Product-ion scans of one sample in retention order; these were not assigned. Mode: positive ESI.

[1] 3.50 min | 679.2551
365.1397 (100), 337.1058 (62), 366.1409 (39), 338.0832 (12), 338.1095 (11), 365.0517 (9), 365.0784 (9), 181.0517 (6), 89.0570 (6), 177.1102 (6)

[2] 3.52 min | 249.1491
223.1398 (100), 133.1019 (83), 180.1026 (74), 201.0910 (59), 161.1680 (28)

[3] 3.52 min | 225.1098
225.1076 (100), 133.1052 (18), 109.0799 (16), 151.0697 (16), 209.1582 (15), 107.0727 (13), 197.1141 (13), 111.0797 (11), 121.1025 (11), 97.0679 (11)

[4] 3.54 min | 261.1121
261.1119 (100), 161.0625 (13), 137.0964 (10), 125.0694 (10), 203.0333 (9), 228.1242 (9), 227.1670 (7), 160.0793 (7), 111.1214 (6), 215.0531 (5)

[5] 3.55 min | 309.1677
309.1701 (100), 227.0413 (17), 223.1369 (15), 123.0825 (14), 249.1438 (14), 127.1210 (14), 286.0658 (13), 171.1026 (13), 229.0660 (11), 291.1614 (11)

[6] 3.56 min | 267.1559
267.1554 (100), 191.1066 (10), 121.1073 (10), 169.0535 (8), 250.1783 (7), 265.1421 (7), 245.0433 (7), 141.0874 (7), 209.1538 (7), 127.1117 (6)

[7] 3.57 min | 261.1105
261.1136 (100), 161.0561 (17), 217.0979 (14), 197.0641 (13), 232.0856 (13), 182.0199 (12), 176.9782 (10), 225.1591 (10), 216.1397 (9), 183.1323 (8)

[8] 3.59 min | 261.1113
261.1146 (100), 215.1487 (7), 243.1716 (6), 170.0437 (6), 225.1457 (6), 92.0475 (5), 143.1096 (5), 243.1126 (5), 221.0905 (4), 96.0180 (3)

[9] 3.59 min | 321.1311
321.1345 (100), 319.1442 (16), 319.1772 (16), 123.0832 (15), 151.0656 (13), 201.1203 (13), 264.2892 (12), 305.1131 (12), 223.1297 (12), 297.0934 (12)

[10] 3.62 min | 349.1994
349.1995 (100), 333.1946 (15), 95.0885 (13), 347.1691 (12), 179.1079 (11), 229.0072 (11), 107.0491 (9), 195.1460 (9), 211.1308 (9), 223.1115 (9)

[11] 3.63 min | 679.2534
365.1324 (100), 337.1050 (55), 366.1389 (25), 365.2004 (11), 338.1103 (9), 367.1228 (5), 363.1793 (5), 366.1787 (4), 233.0818 (4), 81.0401 (4)

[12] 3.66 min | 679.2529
365.1359 (100), 337.1021 (58), 366.1381 (33), 365.0781 (16), 365.1987 (8), 335.1766 (8), 338.1123 (5), 261.1013 (5), 367.2127 (5), 656.3250 (4)

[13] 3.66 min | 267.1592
105.0360 (100), 250.1380 (92), 191.0562 (79), 206.1040 (74), 209.0793 (74), 233.1615 (54), 265.2422 (50), 193.0717 (44)

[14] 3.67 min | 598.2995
598.3020 (100), 184.0749 (60), 207.0981 (24), 595.3044 (23), 175.1135 (21), 541.3393 (21), 596.3708 (19), 266.1416 (19), 184.0391 (18), 263.0746 (18)

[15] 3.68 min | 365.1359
365.1363 (100), 249.1122 (6), 363.1276 (5), 363.2040 (4), 165.0935 (4), 243.1049 (3), 225.1185 (3), 207.0711 (3), 175.0697 (3), 200.1542 (3)

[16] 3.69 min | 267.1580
187.1362 (100), 193.1256 (98), 191.1126 (88), 250.1030 (85), 220.9504 (80), 223.1324 (78), 146.0748 (77), 249.1102 (69), 109.0999 (68), 233.1245 (60)

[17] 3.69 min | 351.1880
349.2011 (100), 167.0401 (29), 295.0868 (28), 196.1208 (27), 179.0903 (25), 334.1855 (24), 348.7834 (24), 98.0702 (23), 211.1181 (23), 250.1161 (23)

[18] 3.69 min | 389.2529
389.2484 (100), 233.0753 (9), 211.1597 (8), 283.1356 (8), 374.2150 (8), 329.1103 (8), 101.0674 (7), 387.2395 (7), 371.0804 (7), 217.0457 (7)

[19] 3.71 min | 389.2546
389.2498 (100), 175.0748 (22), 167.0687 (17), 387.1513 (17), 252.0830 (13), 321.1546 (12), 279.0842 (11), 277.0652 (11), 278.0200 (11), 339.0861 (11)

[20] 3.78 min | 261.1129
261.1110 (100), 160.9760 (14), 149.0885 (9), 163.1080 (9), 237.1107 (9), 225.1729 (7), 243.2068 (5), 193.0760 (5), 177.1699 (5)

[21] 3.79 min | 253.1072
170.0485 (100), 125.1117 (28), 153.0233 (22), 184.1540 (22), 172.0340 (21), 167.1288 (12), 177.1000 (11), 233.1059 (11), 128.0235 (11), 171.0541 (11)

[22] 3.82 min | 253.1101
170.0469 (100), 172.0454 (34), 153.0286 (25), 217.1651 (25), 171.0630 (20), 185.1551 (18), 189.1369 (18), 128.0258 (14), 184.1248 (14), 195.1010 (14)

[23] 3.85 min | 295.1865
209.1124 (100), 293.1765 (42), 179.1052 (38), 165.1034 (29), 191.1065 (28), 171.0774 (25), 127.0861 (24), 203.0876 (22), 249.1775 (22), 279.0777 (22)

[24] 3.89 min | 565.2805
337.1039 (100), 338.1004 (15), 251.1605 (10), 249.1453 (8), 335.1833 (6), 336.1761 (4), 563.3452 (4), 89.0658 (4), 140.0762 (3), 355.1216 (3)

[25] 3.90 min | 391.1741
391.1740 (100), 227.1283 (16), 245.1489 (13), 373.2134 (13), 373.2311 (12), 389.1964 (11), 189.1077 (10), 204.1349 (9), 262.1208 (9), 245.1036 (8)

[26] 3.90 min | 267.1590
209.1499 (100), 228.0572 (100), 221.1368 (96), 249.1331 (93), 162.1051 (91), 191.0146 (88), 237.1221 (88), 149.0787 (86), 249.0817 (84), 121.1139 (81)

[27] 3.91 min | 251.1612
251.1625 (100), 163.0395 (3), 233.1377 (3), 181.0687 (3), 247.0852 (3), 184.1569 (3), 205.0877 (2), 179.0832 (2), 166.9947 (2), 143.1085 (2)

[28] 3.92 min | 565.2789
337.1034 (100), 338.0892 (12), 337.0367 (11), 251.1584 (9), 338.1196 (8), 563.3199 (8), 179.0655 (6), 356.1242 (6), 365.1356 (5), 433.2178 (5)

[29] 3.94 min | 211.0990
149.0595 (100), 175.1527 (64), 105.0370 (53), 99.0390 (30), 113.0611 (24), 153.1319 (23), 193.1250 (17), 129.0332 (17), 193.1587 (16), 211.0965 (15)

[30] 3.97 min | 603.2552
365.1367 (100), 261.1107 (41), 365.0906 (28), 366.1393 (14), 177.1113 (10), 181.0464 (9), 261.0053 (9), 193.1250 (8), 285.1280 (8), 255.0577 (7)

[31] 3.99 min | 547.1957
337.1030 (100), 338.1164 (21), 233.0820 (14), 413.1254 (5), 179.0508 (5), 150.0673 (5), 339.1100 (5), 545.2891 (5), 317.1983 (4), 307.0863 (4)

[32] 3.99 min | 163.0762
163.0778 (100), 105.0362 (36), 77.0366 (14), 116.9698 (8), 131.0406 (7), 105.0712 (4)

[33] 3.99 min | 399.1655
125.0994 (100), 243.1644 (80), 149.0509 (69), 267.0580 (67), 380.2517 (65), 99.0797 (63), 293.1120 (57), 379.1914 (57), 344.2743 (54), 270.1542 (52)

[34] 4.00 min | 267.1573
267.1546 (100), 180.0044 (16), 191.1390 (16), 175.0000 (16), 201.1845 (14), 216.9819 (13), 121.1059 (12), 243.0761 (12), 210.1734 (12), 221.1862 (11)

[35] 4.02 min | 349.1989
185.1202 (100), 333.1861 (87), 331.2100 (85), 329.1768 (83), 215.1432 (79), 183.0956 (73), 201.0986 (72), 193.0458 (71), 232.1050 (69), 347.1161 (69)

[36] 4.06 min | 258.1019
163.0712 (100), 105.0364 (62), 164.0707 (50), 215.0246 (36), 212.2062 (30), 197.0120 (28), 239.1101 (28), 165.0841 (28), 164.0475 (26), 123.0828 (25)

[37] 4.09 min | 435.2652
433.2579 (100), 377.1820 (51), 121.0667 (49), 259.0990 (37), 184.0654 (35), 207.0694 (34), 228.1320 (31), 257.0902 (30), 189.0859 (29), 180.0240 (28)

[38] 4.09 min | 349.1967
177.0977 (100), 347.2055 (93), 233.1606 (57), 92.9179 (56), 246.1525 (55), 235.1242 (50), 313.1538 (50), 231.1484 (47), 347.1328 (47), 296.1732 (43)

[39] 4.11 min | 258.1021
215.0227 (100), 163.0758 (72), 258.1042 (55), 240.1335 (49), 164.0789 (39), 197.0123 (33), 105.0353 (32), 117.0894 (28), 197.0842 (23), 239.1271 (22)

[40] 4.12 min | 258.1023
197.0164 (100), 215.0263 (94), 164.0790 (87), 163.0776 (56), 240.1328 (53), 258.1025 (52), 105.0345 (42), 239.1254 (38), 160.9899 (28), 117.0932 (26)

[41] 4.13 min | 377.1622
258.1059 (100), 295.0883 (74), 105.0349 (47), 258.0717 (44), 215.0216 (35), 179.0068 (32), 313.0992 (23), 313.0657 (21), 157.0623 (21), 160.9898 (19)

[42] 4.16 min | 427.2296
427.2243 (100), 425.2422 (32), 239.0786 (27), 261.1050 (26), 385.1482 (26), 120.0635 (24), 387.2129 (23), 127.1186 (23), 132.1077 (22), 93.0730 (22)

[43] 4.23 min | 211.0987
149.0601 (100), 105.0312 (20), 193.1505 (11), 193.1263 (11), 150.0552 (11), 195.1453 (11), 112.0767 (10), 161.1420 (10), 106.0419 (9), 134.0935 (9)

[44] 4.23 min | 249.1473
247.0417 (100), 194.1395 (95), 197.0125 (92), 241.1101 (91), 190.1140 (89), 203.0326 (89), 216.9764 (81), 230.1117 (58), 226.0459 (52), 185.1215 (41)

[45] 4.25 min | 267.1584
97.1040 (100), 179.1017 (98), 249.1927 (85), 139.0339 (68), 213.0955 (68), 231.1330 (66), 233.1145 (61), 265.2448 (57), 167.0998 (54), 205.0908 (50)

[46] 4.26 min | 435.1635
435.1572 (100), 377.1571 (15), 235.1349 (11), 378.1567 (9), 433.2603 (8), 245.1366 (6), 227.1161 (6), 295.2126 (6), 433.2108 (5), 180.0795 (5)

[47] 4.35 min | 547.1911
337.1030 (100), 338.1094 (44), 133.0886 (44), 177.1154 (31), 146.0900 (20), 233.0788 (19), 339.1100 (15), 283.1781 (15), 307.1928 (15), 133.0726 (14)

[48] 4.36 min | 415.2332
189.1115 (100), 227.1207 (78), 235.1296 (57), 397.2576 (49), 413.2621 (49), 385.1873 (47), 367.1886 (45), 109.1000 (43), 285.0771 (43), 228.1307 (41)

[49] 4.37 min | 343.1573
163.0758 (100), 105.0357 (41), 323.1887 (14), 277.0880 (11), 279.1859 (11), 164.0630 (11), 309.2122 (11), 303.1416 (11), 99.0428 (10), 164.0807 (10)

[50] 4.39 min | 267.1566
267.1537 (100), 249.1533 (30), 197.1440 (28), 165.0892 (27), 209.1133 (19), 187.1129 (17), 150.1309 (15), 251.1089 (15), 231.1266 (14), 207.1498 (14)

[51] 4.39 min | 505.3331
505.3279 (100), 261.0946 (9), 177.1184 (7), 133.0859 (7), 503.2916 (7), 189.1223 (7), 273.1507 (7), 265.1021 (6), 502.2901 (6), 89.0624 (6)

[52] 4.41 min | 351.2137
351.2096 (100), 349.2023 (10), 253.1493 (4), 217.1749 (4), 195.0945 (4), 155.0827 (4), 337.1810 (4), 349.1289 (4), 251.1362 (4), 335.1921 (3)

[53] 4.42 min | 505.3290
505.3344 (100), 267.1505 (19), 261.0947 (18), 236.1158 (15), 177.1189 (14), 211.1123 (14), 327.1877 (13), 87.0446 (13), 133.0855 (13), 484.3150 (13)

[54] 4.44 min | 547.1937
337.1052 (100), 338.1089 (33), 233.0782 (16), 133.0815 (10), 234.0740 (6), 115.0781 (6), 249.0806 (6), 124.0873 (6), 317.1661 (5), 221.1368 (5)

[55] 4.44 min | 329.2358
211.1375 (100), 311.2146 (51), 293.1944 (49), 327.2649 (32), 275.2128 (23), 149.0590 (20), 157.1171 (20), 291.1104 (19), 313.1967 (18), 267.0543 (17)

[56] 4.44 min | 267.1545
267.1554 (100), 123.1119 (21), 179.1394 (20), 121.0617 (19), 197.0153 (18), 224.1576 (18), 223.1662 (17), 263.0663 (15), 186.1132 (14), 249.1356 (14)

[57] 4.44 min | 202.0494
202.0527 (100), 137.0658 (14), 156.1867 (14), 104.9776 (13), 160.9582 (6)

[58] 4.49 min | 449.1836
449.1788 (100), 447.2602 (18), 447.2348 (16), 447.2016 (14), 197.1443 (12), 239.1115 (11), 183.0750 (10), 261.1143 (10), 245.1127 (9), 342.2415 (9)

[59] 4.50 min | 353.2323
353.2275 (100), 351.2035 (46), 327.1763 (13), 311.1972 (12), 333.2027 (11), 299.0769 (10), 105.0374 (10), 316.1508 (8), 109.0579 (8), 191.0952 (8)

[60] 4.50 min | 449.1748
449.1795 (100), 333.0960 (14), 447.2590 (10), 245.1327 (8), 291.1316 (7), 355.2151 (7), 261.1215 (6), 150.0636 (6), 411.1399 (5), 447.1942 (5)

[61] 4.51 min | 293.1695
293.1725 (100), 275.2046 (36), 111.0848 (26), 224.0366 (23), 177.0805 (22), 207.1176 (22), 141.0599 (21), 167.0316 (21), 236.1011 (20), 275.1675 (20)

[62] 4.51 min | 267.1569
267.1548 (100), 213.1263 (19), 249.1491 (19), 233.0611 (18), 249.2538 (17), 135.0841 (13), 263.1380 (12), 252.0893 (11), 173.1340 (11), 240.9379 (11)

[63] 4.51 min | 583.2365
583.2435 (100), 581.2830 (25), 580.3333 (21), 581.3587 (18), 357.0121 (14), 388.1967 (14), 523.1828 (14), 267.1597 (13), 163.0253 (13), 243.1840 (12)

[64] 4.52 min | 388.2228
388.2177 (100), 157.0678 (9), 275.1501 (9), 231.0993 (9), 163.1150 (8), 257.0730 (8), 204.1628 (7), 250.1733 (7), 256.1346 (7), 351.2199 (6)

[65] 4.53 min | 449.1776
449.1826 (100), 245.1447 (7), 333.0886 (7), 429.2641 (5), 334.0901 (5), 447.2659 (5), 227.1185 (5), 123.0893 (5), 271.2104 (5), 447.2442 (5)

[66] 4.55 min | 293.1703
111.0790 (100), 183.1001 (86), 93.0693 (67), 177.1318 (46), 217.1759 (44), 275.1978 (44), 184.1073 (41), 274.2275 (39), 177.0858 (37), 274.1625 (33)

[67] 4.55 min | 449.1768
449.1823 (100), 447.2717 (15), 229.0593 (14), 227.1296 (8), 229.1459 (7), 281.1234 (7), 413.0917 (7), 337.1090 (6), 390.2354 (6), 430.2198 (6)

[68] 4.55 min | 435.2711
435.2694 (100), 433.2630 (27), 433.1963 (16), 377.2231 (11), 263.1621 (10), 138.0341 (9), 135.0842 (9), 349.1719 (9), 105.0379 (8), 225.0838 (8)

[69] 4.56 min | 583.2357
580.3506 (100), 267.1519 (99), 581.3165 (99), 201.1301 (79), 337.1089 (66), 183.1142 (52), 277.0998 (50), 348.1369 (44), 262.8785 (44), 251.1758 (43)

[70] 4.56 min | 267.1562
121.1037 (100), 99.0490 (97), 197.0526 (69), 119.0836 (68), 172.0551 (67), 251.2023 (65), 149.0447 (62), 249.1316 (60), 248.1145 (58), 182.0161 (50)

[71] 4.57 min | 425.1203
425.1188 (100), 105.0353 (19), 156.1071 (19), 384.1798 (17), 423.2883 (16), 409.2363 (15), 194.1219 (15), 241.2337 (15), 247.1197 (15), 189.0740 (15)

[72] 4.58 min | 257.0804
257.0828 (100), 163.0626 (58), 239.1285 (44), 117.0854 (26), 103.0690 (26), 223.1548 (25), 164.0451 (22), 241.1290 (21), 239.0818 (21), 105.0383 (19)

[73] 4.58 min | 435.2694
435.2679 (100), 433.2210 (28), 228.1322 (16), 290.1368 (16), 149.1081 (15), 210.1221 (15), 214.1799 (14), 417.2121 (13), 319.1848 (12), 141.0974 (12)

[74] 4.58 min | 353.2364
353.2327 (100), 351.2148 (23), 197.1107 (18), 311.2411 (18), 329.2272 (14), 163.1501 (12), 241.1560 (11), 231.0443 (11), 317.1700 (11), 181.1167 (11)

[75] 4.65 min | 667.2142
353.0995 (100), 337.1008 (54), 335.2174 (18), 338.1189 (16), 354.9625 (15), 435.2415 (14), 354.1089 (14), 353.0029 (13), 354.0764 (13), 169.0936 (12)

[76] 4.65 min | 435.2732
433.2682 (100), 433.2173 (81), 105.0563 (44), 417.2432 (37), 275.1639 (35), 319.1707 (34), 217.1342 (32), 112.0720 (29), 240.1057 (29), 361.1976 (26)

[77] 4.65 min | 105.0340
105.0357 (100), 105.0750 (12)

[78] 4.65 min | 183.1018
183.0993 (100), 165.0948 (20), 125.0628 (9), 167.1114 (8), 159.9627 (7)

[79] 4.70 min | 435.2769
433.2678 (100), 433.2260 (88), 245.0830 (65), 433.1572 (64), 145.1025 (61), 319.2055 (51), 417.2633 (50), 225.1329 (50), 227.0535 (50), 321.1793 (50)

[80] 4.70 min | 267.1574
251.2031 (100), 248.1362 (86), 95.0906 (57), 240.1687 (50), 249.1446 (48), 251.1586 (47), 263.0880 (44), 233.1910 (43), 249.1837 (37), 191.1863 (35)

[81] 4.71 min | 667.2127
337.1044 (100), 353.0993 (80), 338.1118 (16), 354.0974 (15), 335.2237 (12), 337.2016 (8), 339.1136 (7), 609.2548 (7), 337.2412 (6), 338.0697 (5)

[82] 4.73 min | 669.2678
669.2715 (100), 337.1054 (52), 353.0977 (34), 338.1010 (24), 489.2171 (19), 549.2328 (17), 227.1384 (16), 369.0909 (13), 609.2266 (12), 609.2717 (12)

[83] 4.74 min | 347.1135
149.0597 (100), 181.0456 (75), 165.0482 (48), 105.0331 (38), 137.0278 (29), 345.2127 (27), 150.0716 (24), 119.0658 (23), 264.1407 (23), 164.0719 (21)

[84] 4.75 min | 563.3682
561.3390 (100), 337.0984 (82), 365.1453 (67), 353.0830 (48), 371.2380 (44), 462.3347 (44), 316.2107 (43), 101.0568 (42), 355.1646 (41), 293.1297 (40)

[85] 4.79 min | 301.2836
240.2363 (100), 301.2798 (82), 241.2390 (19), 240.1945 (12), 240.1258 (11), 95.0871 (9), 151.1522 (8), 193.9867 (8), 159.0626 (8), 249.1881 (8)

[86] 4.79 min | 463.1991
347.1080 (100), 461.2243 (70), 233.0846 (70), 173.0882 (49), 167.1135 (48), 363.2060 (47), 165.0839 (46), 235.1320 (45), 332.6700 (45), 366.6590 (43)

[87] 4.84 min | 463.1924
463.1915 (100), 347.0818 (10), 227.1245 (8), 244.0933 (8), 344.2020 (8), 201.0665 (7), 460.9986 (7), 123.0757 (7), 461.2001 (7), 136.0052 (6)

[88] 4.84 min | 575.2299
337.1049 (100), 261.1106 (80), 365.1255 (32), 269.1302 (32), 531.2444 (22), 329.1673 (18), 338.0965 (13), 321.1233 (13), 366.1181 (12), 335.2224 (12)

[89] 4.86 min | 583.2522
337.1024 (100), 335.2175 (26), 338.1066 (22), 336.2310 (7), 269.1395 (7), 337.2285 (6), 267.1435 (6), 337.0130 (5), 580.3219 (5), 581.3442 (4)

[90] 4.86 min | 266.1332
238.1020 (100), 90.0303 (97), 232.1947 (96), 215.0285 (88), 163.0672 (75), 105.0366 (66), 182.0968 (60), 209.1098 (48), 145.0819 (44), 105.0151 (34)

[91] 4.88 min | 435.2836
435.2865 (100), 433.2534 (10), 139.0518 (8), 121.1081 (5), 121.0394 (5), 433.1891 (5), 261.0542 (4), 217.1914 (4), 283.1716 (4), 335.1964 (4)

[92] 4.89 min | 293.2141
275.2019 (100), 149.1016 (32), 275.1749 (30), 189.1159 (24), 191.1432 (23), 125.0973 (22), 143.1057 (22), 171.0733 (21), 230.1943 (20), 275.2304 (20)

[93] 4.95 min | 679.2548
365.1336 (100), 337.1083 (36), 366.1365 (15), 367.1335 (5), 337.0424 (4), 338.1115 (4), 184.0613 (4), 677.4261 (4), 519.2847 (3), 335.2120 (3)

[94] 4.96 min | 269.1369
269.1378 (100), 233.1776 (10), 139.0764 (10), 177.1262 (9), 165.0907 (9), 267.1338 (9), 251.1965 (8), 95.0854 (6), 221.1834 (6), 266.9433 (6)

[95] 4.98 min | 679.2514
365.1350 (100), 337.1061 (84), 366.1353 (29), 338.1012 (15), 335.1756 (9), 366.0438 (7), 677.3856 (7), 337.0466 (7), 243.1029 (6), 367.1087 (6)

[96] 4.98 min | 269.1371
269.1342 (100), 223.1245 (18), 249.2018 (18), 213.1056 (15), 267.1413 (15), 216.1420 (14), 223.0333 (13), 93.0730 (12), 153.0948 (12), 207.1192 (11)

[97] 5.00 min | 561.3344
561.3364 (100), 559.3264 (64), 559.2849 (51), 355.2108 (48), 337.1181 (41), 559.2496 (39), 249.1527 (38), 543.2862 (36), 279.1447 (34), 348.1921 (34)

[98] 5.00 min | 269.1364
269.1390 (100), 267.1559 (23), 123.0346 (15), 267.1233 (14), 136.1147 (13), 213.1243 (11), 111.0180 (11), 173.1321 (10), 121.0995 (10), 221.1216 (9)

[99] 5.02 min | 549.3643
337.1031 (100), 547.3476 (31), 547.3717 (27), 338.1148 (25), 233.0724 (15), 337.0628 (15), 468.3081 (11), 547.2731 (10), 531.8419 (8), 218.1577 (7)

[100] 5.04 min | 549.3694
337.1035 (100), 549.3759 (42), 547.3459 (30), 387.2312 (29), 547.3765 (25), 529.3329 (17), 245.1310 (13), 338.0998 (13), 468.2773 (10), 359.2507 (8)

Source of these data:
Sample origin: Homo sapiens
MS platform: maXis
Preparation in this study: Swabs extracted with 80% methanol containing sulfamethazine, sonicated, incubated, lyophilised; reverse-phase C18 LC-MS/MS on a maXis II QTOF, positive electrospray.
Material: skin swab
Clinical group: deceased
Extract: 80% methanol
Treatment: decomposition of donor body outdoors
Method: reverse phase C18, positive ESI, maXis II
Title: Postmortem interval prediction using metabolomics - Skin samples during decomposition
